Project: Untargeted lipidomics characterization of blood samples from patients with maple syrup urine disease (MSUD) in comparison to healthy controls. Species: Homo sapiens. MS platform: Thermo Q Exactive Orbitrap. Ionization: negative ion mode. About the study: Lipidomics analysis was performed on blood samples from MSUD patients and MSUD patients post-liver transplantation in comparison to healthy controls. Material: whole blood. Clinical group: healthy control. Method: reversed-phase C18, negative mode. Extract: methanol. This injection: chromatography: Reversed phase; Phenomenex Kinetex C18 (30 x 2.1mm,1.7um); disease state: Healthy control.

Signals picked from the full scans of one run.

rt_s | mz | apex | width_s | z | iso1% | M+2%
44 | 198.113 | 1.5e4 | 48 | - | - | -
44 | 282.146 | 1.4e4 | 13 | - | - | -
44 | 260.141 | 1.3e4 | 27 | - | - | -
44 | 205.072 | 1.2e4 | 23 | - | - | -
44 | 278.151 | 1.1e4 | 16 | - | - | -
44 | 140.045 | 1.0e4 | 15 | - | - | -
44 | 126.074 | 9.8e3 | 6 | - | - | -
45 | 248.080 | 9.4e4 | 16 | - | - | -
45 | 162.066 | 5.2e4 | 38 | - | - | -
45 | 141.066 | 3.3e4 | 43 | - | - | -
45 | 262.156 | 2.5e4 | 35 | - | - | -
45 | 207.125 | 1.7e4 | 32 | - | - | -
45 | 243.135 | 1.7e4 | 37 | - | - | -
45 | 254.151 | 1.4e4 | 22 | - | - | -
45 | 230.104 | 1.3e4 | 26 | - | - | -
45 | 198.088 | 1.2e4 | 25 | - | - | -
45 | 193.123 | 1.2e4 | 8 | - | - | -
45 | 255.247 | 1.2e4 | 27 | - | - | -
45 | 270.252 | 1.0e4 | 5 | - | - | -
45 | 162.000 | 1.0e4 | 6 | - | - | -
45 | 219.114 | 9.9e3 | 4 | - | - | -
45 | 133.076 | 9.1e3 | 6 | - | - | -
45 | 349.006 | 8.6e3 | 3 | - | - | -
45 | 214.189 | 8.3e3 | 2 | - | - | -
45 | 267.114 | 1.9e5 | 10 | - | - | -
45 | 497.168 | 6.1e4 | 16 | 1 | 36 | -
45 | 146.071 | 4.1e4 | 41 | - | - | -
45 | 197.129 | 3.3e4 | 42 | - | - | -
45 | 221.104 | 1.9e4 | 31 | - | - | -
45 | 218.104 | 1.1e4 | 6 | - | - | -
45 | 127.039 | 1.0e4 | 12 | - | - | -
45 | 158.892 | 9.5e3 | 6 | - | - | -
46 | 241.156 | 1.2e4 | 7 | - | - | -
46 | 165.018 | 1.2e4 | 6 | - | - | -
46 | 145.076 | 1.0e4 | 15 | - | - | -
46 | 132.065 | 8.5e3 | 5 | - | - | -
46 | 165.085 | 1.4e4 | 28 | - | - | -
46 | 160.087 | 1.3e4 | 20 | - | - | -
46 | 313.053 | 8.4e3 | 5 | - | - | -
47 | 248.582 | 3.0e4 | 14 | - | - | -
47 | 162.892 | 2.3e4 | 39 | - | - | -
47 | 138.018 | 1.2e4 | 22 | - | - | -
47 | 234.125 | 3.0e4 | 38 | - | - | -
47 | 246.125 | 1.7e4 | 25 | - | - | -
47 | 210.088 | 1.5e4 | 31 | - | - | -
47 | 156.056 | 1.5e4 | 22 | - | - | -
47 | 212.112 | 1.2e4 | 24 | - | - | -
47 | 200.093 | 1.1e4 | 16 | - | - | -
47 | 280.167 | 9.6e3 | 12 | - | - | -
48 | 153.102 | 1.4e5 | 48 | - | - | -
48 | 125.071 | 7.8e4 | 44 | - | - | -
48 | 447.135 | 5.3e4 | 8 | 1 | 22 | -
48 | 157.051 | 4.0e4 | 24 | - | - | -
48 | 136.050 | 3.4e4 | 38 | - | - | -
48 | 231.125 | 3.1e4 | 36 | - | - | -
48 | 127.050 | 2.7e4 | 41 | - | - | -
48 | 223.145 | 2.7e4 | 36 | - | - | -
48 | 213.124 | 2.6e4 | 36 | - | - | -
48 | 209.093 | 2.5e4 | 41 | - | - | -
48 | 157.061 | 2.4e4 | 50 | - | - | -
48 | 179.093 | 2.3e4 | 34 | - | - | -
48 | 177.102 | 2.3e4 | 39 | - | - | -
48 | 252.136 | 2.2e4 | 36 | - | - | -
48 | 238.156 | 1.8e4 | 25 | - | - | -
48 | 296.162 | 1.6e4 | 32 | - | - | -
48 | 151.070 | 1.5e4 | 32 | - | - | -
48 | 251.115 | 1.4e4 | 27 | - | - | -
48 | 246.136 | 1.3e4 | 18 | - | - | -
48 | 209.104 | 1.2e4 | 15 | - | - | -
48 | 251.151 | 1.1e4 | 22 | - | - | -
48 | 311.296 | 9.9e3 | 10 | - | - | -
48 | 236.992 | 9.7e3 | 7 | - | - | -
48 | 152.090 | 9.4e3 | 3 | - | - | -
48 | 183.138 | 3.4e4 | 8 | - | - | -
48 | 152.082 | 3.0e4 | 37 | - | - | -
48 | 158.071 | 1.4e4 | 26 | - | - | -
48 | 310.178 | 1.3e4 | 31 | - | - | -
48 | 157.035 | 9.9e3 | 6 | - | - | -
48 | 213.077 | 9.6e3 | 10 | - | - | -
48 | 255.222 | 9.2e3 | 5 | - | - | -
49 | 174.066 | 2.8e4 | 28 | - | - | -
49 | 188.092 | 1.9e4 | 39 | - | - | -
49 | 218.093 | 1.8e4 | 32 | - | - | -
49 | 222.088 | 1.6e4 | 28 | - | - | -
49 | 237.124 | 1.5e4 | 32 | - | - | -
49 | 206.129 | 1.3e4 | 25 | - | - | -
49 | 291.146 | 1.0e4 | 11 | - | - | -
49 | 202.072 | 9.8e3 | 12 | - | - | -
49 | 369.982 | 9.0e3 | 6 | - | - | -
49 | 235.145 | 8.0e3 | 6 | - | - | -
49 | 178.098 | 2.7e5 | 45 | 1 | 10 | -
49 | 164.082 | 1.7e5 | 45 | - | - | -
49 | 143.045 | 1.6e5 | 40 | 1 | 6 | 26
49 | 127.086 | 1.3e5 | 44 | 1 | 10 | -
49 | 149.071 | 1.2e5 | 46 | - | - | -
49 | 211.108 | 1.1e5 | 46 | - | - | -
49 | 197.093 | 1.1e5 | 45 | - | - | -
49 | 176.082 | 1.0e5 | 44 | - | - | -
49 | 151.087 | 9.9e4 | 46 | - | - | -
49 | 137.071 | 9.3e4 | 43 | - | - | -
49 | 183.113 | 8.1e4 | 43 | - | - | -
49 | 230.140 | 7.5e4 | 59 | - | - | -
49 | 155.082 | 7.2e4 | 43 | - | - | -
49 | 148.051 | 6.9e4 | 42 | - | - | -
49 | 165.066 | 6.8e4 | 42 | - | - | -
49 | 205.109 | 6.4e4 | 39 | - | - | -
49 | 139.086 | 4.5e4 | 46 | - | - | -
49 | 182.093 | 4.5e4 | 37 | - | - | -
49 | 191.093 | 4.4e4 | 23 | - | - | -
49 | 209.129 | 4.3e4 | 43 | - | - | -
49 | 207.113 | 4.1e4 | 40 | - | - | -
49 | 202.098 | 3.9e4 | 37 | - | - | -
49 | 135.055 | 3.7e4 | 38 | - | - | -
49 | 180.077 | 3.3e4 | 36 | - | - | -
49 | 196.109 | 3.2e4 | 37 | - | - | -
49 | 231.135 | 3.2e4 | 41 | - | - | -
49 | 210.125 | 3.0e4 | 36 | - | - | -
49 | 169.061 | 2.9e4 | 40 | - | - | -
49 | 139.050 | 2.9e4 | 40 | - | - | -
49 | 219.125 | 2.8e4 | 33 | - | - | -
49 | 137.034 | 2.4e4 | 43 | - | - | -
49 | 226.120 | 2.4e4 | 34 | - | - | -
49 | 241.119 | 2.4e4 | 42 | - | - | -
49 | 185.092 | 2.3e4 | 41 | - | - | -
49 | 239.140 | 2.2e4 | 33 | - | - | -
49 | 270.146 | 2.1e4 | 34 | - | - | -
49 | 264.136 | 2.1e4 | 31 | - | - | -
49 | 244.120 | 1.9e4 | 32 | - | - | -
49 | 284.162 | 1.9e4 | 26 | - | - | -
49 | 177.066 | 1.8e4 | 39 | - | - | -
49 | 152.045 | 1.7e4 | 39 | - | - | -
49 | 186.078 | 1.7e4 | 32 | - | - | -
49 | 125.034 | 1.7e4 | 29 | - | - | -
49 | 308.162 | 1.6e4 | 27 | - | - | -
49 | 216.114 | 1.5e4 | 28 | - | - | -
49 | 237.136 | 1.5e4 | 35 | - | - | -
49 | 258.136 | 1.4e4 | 23 | - | - | -
49 | 232.120 | 1.4e4 | 18 | - | - | -
49 | 225.161 | 1.4e4 | 33 | - | - | -
49 | 173.071 | 1.4e4 | 15 | - | - | -
49 | 142.086 | 1.3e4 | 36 | - | - | -
49 | 218.130 | 1.3e4 | 16 | - | - | -
49 | 611.252 | 1.2e4 | 6 | - | - | -
49 | 233.141 | 1.2e4 | 20 | - | - | -
49 | 279.146 | 1.2e4 | 9 | - | - | -
49 | 155.045 | 1.2e4 | 17 | - | - | -
49 | 271.167 | 1.2e4 | 41 | - | - | -
49 | 256.120 | 1.2e4 | 14 | - | - | -
49 | 270.136 | 1.2e4 | 11 | - | - | -
49 | 265.131 | 1.2e4 | 10 | - | - | -
49 | 184.108 | 1.2e4 | 16 | - | - | -
49 | 163.050 | 1.1e4 | 12 | - | - | -
49 | 294.146 | 1.1e4 | 17 | - | - | -
49 | 159.077 | 1.1e4 | 11 | - | - | -
49 | 289.130 | 1.1e4 | 6 | - | - | -
49 | 172.062 | 1.1e4 | 16 | - | - | -
49 | 271.119 | 1.0e4 | 6 | - | - | -
49 | 216.089 | 8.8e3 | 2 | - | - | -
49 | 126.074 | 8.8e3 | 4 | - | - | -
49 | 194.129 | 8.6e3 | 7 | - | - | -
49 | 150.066 | 1.7e5 | 46 | - | - | -
49 | 151.050 | 6.1e4 | 43 | - | - | -
49 | 192.114 | 5.2e4 | 37 | - | - | -
49 | 194.093 | 4.8e4 | 39 | - | - | -
49 | 183.077 | 4.0e4 | 44 | - | - | -
49 | 268.117 | 3.5e4 | 10 | - | - | -
49 | 192.077 | 3.1e4 | 37 | - | - | -
49 | 168.113 | 2.8e4 | 28 | - | - | -
49 | 166.061 | 2.5e4 | 35 | - | - | -
49 | 140.082 | 2.4e4 | 34 | - | - | -
49 | 263.151 | 2.3e4 | 24 | - | - | -
49 | 249.136 | 2.0e4 | 33 | - | - | -
49 | 158.081 | 2.0e4 | 40 | - | - | -
49 | 160.051 | 1.9e4 | 35 | - | - | -
49 | 161.071 | 1.8e4 | 39 | - | - | -
49 | 170.093 | 1.8e4 | 31 | - | - | -
49 | 133.051 | 1.8e4 | 24 | - | - | -
49 | 240.135 | 1.5e4 | 23 | - | - | -
49 | 187.062 | 1.4e4 | 25 | - | - | -
49 | 227.140 | 1.4e4 | 38 | - | - | -
49 | 165.077 | 1.3e4 | 22 | - | - | -
49 | 146.035 | 1.3e4 | 18 | - | - | -
49 | 322.177 | 1.2e4 | 8 | - | - | -
49 | 167.118 | 1.2e4 | 21 | - | - | -
49 | 262.955 | 1.1e4 | 38 | - | - | -
49 | 215.103 | 1.1e4 | 14 | - | - | -
49 | 253.156 | 1.1e4 | 4 | - | - | -
50 | 257.151 | 4.0e4 | 44 | - | - | -
50 | 193.109 | 2.6e4 | 25 | - | - | -
50 | 180.113 | 2.2e4 | 33 | - | - | -
50 | 204.077 | 1.7e4 | 22 | - | - | -
50 | 160.061 | 1.6e4 | 40 | - | - | -
50 | 207.088 | 1.4e4 | 18 | - | - | -
50 | 223.120 | 1.3e4 | 15 | - | - | -
50 | 277.131 | 1.2e4 | 6 | - | - | -
50 | 148.076 | 9.2e3 | 4 | - | - | -
50 | 267.172 | 9.6e3 | 18 | - | - | -
51 | 131.035 | 3.3e4 | 23 | - | - | -
51 | 238.120 | 3.0e4 | 36 | - | - | -
51 | 181.061 | 1.2e4 | 23 | - | - | -
